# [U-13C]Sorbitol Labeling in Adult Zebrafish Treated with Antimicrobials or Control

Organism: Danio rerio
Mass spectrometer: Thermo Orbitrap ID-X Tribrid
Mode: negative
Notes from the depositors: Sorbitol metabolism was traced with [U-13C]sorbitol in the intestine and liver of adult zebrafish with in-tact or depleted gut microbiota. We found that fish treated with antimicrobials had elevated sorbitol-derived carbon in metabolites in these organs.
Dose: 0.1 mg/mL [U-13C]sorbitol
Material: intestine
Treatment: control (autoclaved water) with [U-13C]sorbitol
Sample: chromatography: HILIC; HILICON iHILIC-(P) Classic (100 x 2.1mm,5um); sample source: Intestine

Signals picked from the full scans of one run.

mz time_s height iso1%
174.960 741 3.7e3 -
125.900 742 2.4e4 4
165.019 742 8.7e3 -
121.029 742 6.7e3 -
71.014 743 1.5e4 -
89.025 743 1.3e5 -
96.970 743 8.7e4 -
116.007 743 5.5e3 -
162.982 744 3.0e4 -
141.020 745 2.6e4 -
124.040 745 4.9e3 -
78.959 747 2.9e4 -
174.992 747 6.0e3 -
146.966 748 1.3e5 -
125.900 748 3.6e4 -
223.021 748 4.6e3 17
94.981 749 6.5e4 -
151.043 749 3.7e3 -
243.009 749 7.6e3 -
127.001 749 3.4e3 -
113.989 749 3.4e3 -
103.040 750 2.9e4 -
143.991 750 9.1e3 -
116.934 751 1.0e4 -
73.029 752 3.0e4 -
135.030 753 1.1e4 -
82.041 753 4.3e3 -
207.014 753 4.0e3 -
128.010 753 3.4e3 -
155.002 757 1.2e5 -
96.970 758 8.1e4 -
151.043 758 3.5e3 -
341.025 759 9.0e3 13
288.084 759 6.9e3 -
112.999 759 5.9e3 -
99.020 759 4.1e3 -
121.039 759 3.7e3 -
125.900 760 3.5e4 -
78.959 760 3.1e4 -
425.081 761 6.3e4 10
75.009 761 5.5e3 -
565.048 762 6.7e4 16
143.021 762 8.0e3 -
447.063 762 4.6e3 -
259.029 762 3.6e3 -
182.989 762 1.1e5 -
115.040 762 6.5e3 -
89.024 763 1.3e5 -
87.009 763 8.7e3 -
587.030 763 5.5e3 22
162.982 763 3.6e4 -
141.013 763 8.0e3 -
281.248 763 3.5e3 -
127.015 765 5.5e3 -
88.040 765 1.3e4 -
141.013 765 5.5e3 -
112.999 766 5.2e3 -
73.030 767 2.9e4 -
121.031 767 3.9e3 -
89.025 768 1.3e5 2
75.009 768 9.8e3 -
147.030 768 5.1e3 -
76.970 768 4.5e3 -
181.009 768 7.3e3 -
123.902 769 9.1e4 1
88.004 769 5.3e3 -
89.024 769 1.3e5 -
147.030 769 4.3e3 -
149.944 770 6.3e3 -
247.166 770 3.9e3 -
102.056 771 4.1e3 -
87.003 772 3.4e3 -
131.035 772 6.3e3 -
83.025 774 1.9e4 -
123.902 775 9.3e4 -
116.928 775 4.2e3 -
141.012 775 4.9e3 -
146.966 776 1.3e5 -
99.006 776 5.3e4 -
223.020 776 8.3e3 -
141.014 776 7.7e3 -
94.981 777 6.9e4 -
162.982 777 3.3e4 -
87.009 777 8.8e3 -
156.946 778 2.3e4 -
142.996 778 4.4e3 -
114.936 779 3.5e4 -
246.981 779 5.5e3 -
204.970 780 7.9e3 -
68.996 780 4.4e4 -
99.007 780 3.8e4 -
73.029 780 3.3e4 -
143.991 780 9.5e3 -
286.973 780 3.7e3 -
146.966 781 1.1e5 -
123.902 782 1.0e5 -
196.938 783 1.2e4 -
402.995 783 1.1e4 11
278.941 783 6.6e3 -
125.900 783 3.3e4 -
120.038 783 2.5e4 9
171.102 783 3.6e3 -
118.993 784 1.1e4 -
143.107 784 3.4e3 -
114.936 785 3.8e4 -
125.900 785 4.3e4 -
130.087 785 2.8e4 -
116.072 785 1.5e4 -
128.035 785 8.3e3 -
132.868 785 6.5e3 -
112.052 786 1.5e4 -
101.024 786 1.3e4 -
128.010 786 3.5e3 -
125.900 786 3.3e4 -
112.999 786 8.8e3 -
202.079 786 8.1e3 -
103.956 786 3.9e3 -
341.026 787 4.4e3 -
141.012 788 5.4e3 -
134.866 789 3.6e3 -
120.038 791 2.1e4 -
168.981 791 2.0e4 -
125.900 791 3.7e4 2
141.014 791 7.4e3 -
162.940 791 4.6e3 -
94.981 792 7.0e4 -
78.959 792 1.0e4 -
261.072 792 5.8e3 20
119.037 792 1.1e4 -
119.038 792 6.0e3 -
89.025 793 1.3e5 -
134.865 793 3.6e3 -
250.039 794 6.5e3 -
121.031 794 4.0e3 -
87.009 794 3.8e3 -
160.949 794 3.5e3 -
99.007 795 7.8e3 -
278.929 795 3.5e3 -
118.993 795 4.0e3 -
114.980 796 1.7e4 -
156.984 796 1.5e4 -
156.986 797 2.7e4 -
78.959 797 9.7e3 -
103.041 797 5.6e3 -
156.986 798 2.2e4 -
157.054 798 3.7e3 -
180.030 798 1.6e4 -
112.986 800 7.5e4 -
158.970 800 2.5e4 -
147.947 800 1.8e4 -
78.959 800 1.8e4 -
296.901 800 5.7e3 -
158.985 800 5.2e3 -
157.008 800 4.1e3 -
157.998 800 6.3e3 -
156.973 800 5.3e3 -
210.962 800 4.4e3 -
252.892 800 3.8e3 -
294.903 801 2.2e4 -
426.023 801 1.1e4 -
143.970 801 4.0e3 -
310.935 801 6.4e4 4
158.993 801 6.3e4 -
505.990 801 3.9e4 14
142.975 801 2.3e4 -
408.912 801 1.9e4 -
543.946 801 1.5e4 -
156.929 801 9.1e3 -
490.858 801 5.4e3 -
97.977 801 4.4e3 -
130.089 801 3.7e3 -
252.490 801 3.5e3 -
311.938 801 3.5e3 -
392.881 802 1.2e4 -
217.005 802 1.1e4 -
212.957 802 6.5e3 -
179.046 802 6.4e3 -
157.996 802 6.2e3 -
157.998 802 5.6e3 -
581.901 802 5.3e3 -
394.879 802 3.9e3 -
156.963 802 3.5e3 -
159.965 802 6.1e3 -
263.475 802 4.6e3 -
132.947 802 3.8e3 -
256.966 803 2.0e4 -
194.947 803 3.4e3 -
155.002 803 2.4e4 -
312.933 803 1.2e4 -
132.946 803 8.9e3 -
114.981 803 6.8e3 -
410.910 803 6.1e3 -
548.900 803 4.6e3 -
506.889 803 4.6e3 -
450.923 804 2.9e4 12
212.907 804 9.7e3 -
78.959 804 7.4e4 -
311.895 804 9.5e3 -
604.822 804 4.8e3 -
147.947 804 4.5e3 -
